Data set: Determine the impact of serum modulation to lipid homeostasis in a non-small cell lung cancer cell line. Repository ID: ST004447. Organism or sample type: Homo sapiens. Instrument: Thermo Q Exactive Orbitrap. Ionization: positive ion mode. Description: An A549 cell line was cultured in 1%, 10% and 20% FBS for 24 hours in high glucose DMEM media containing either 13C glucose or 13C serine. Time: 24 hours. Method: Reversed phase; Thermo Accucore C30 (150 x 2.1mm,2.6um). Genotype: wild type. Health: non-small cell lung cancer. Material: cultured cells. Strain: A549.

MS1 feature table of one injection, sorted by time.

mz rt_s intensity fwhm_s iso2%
988.998 1675 1.1e5 24 -
985.987 1676 1.7e5 13 -
965.921 1677 1.6e5 10 -
971.941 1677 1.4e5 13 -
979.967 1678 2.4e5 13 -
973.947 1678 1.4e5 12 -
287.200 1678 1.3e5 559 -
977.961 1678 2.5e5 11 -
987.995 1678 1.9e5 12 -
994.013 1678 1.5e5 11 -
774.711 1678 1.3e5 8 55
968.930 1678 1.2e5 12 -
986.990 1679 1.3e5 15 -
1000.034 1679 1.2e5 12 67
468.389 1681 1.2e5 593 -
1314.313 1683 1.2e5 382 -
232.075 1685 3.2e5 803 -
936.895 1685 2.6e5 12 24
369.351 1686 3.4e5 9 -
670.649 1688 3.0e5 8 18
532.439 1689 1.2e5 535 -
621.599 1690 2.5e5 705 -
950.910 1696 1.4e5 9 -
993.065 1705 1.2e5 87 -
724.790 1718 1.5e5 32 -
1023.980 1722 1.5e5 10 -
1016.957 1722 2.5e5 9 36
1038.027 1722 1.6e5 8 107
1019.967 1723 1.6e5 10 -
1034.014 1723 1.4e5 9 106
1030.001 1723 1.2e5 7 91
1021.973 1723 2.0e5 9 -
1025.988 1723 1.4e5 9 73
537.535 1724 1.2e5 548 -
993.951 1727 1.9e5 8 -
1005.992 1728 2.6e5 8 106
1025.055 1728 1.2e5 10 -
1010.005 1728 3.0e5 8 101
1014.019 1728 2.4e5 9 90
995.958 1728 1.7e5 9 97
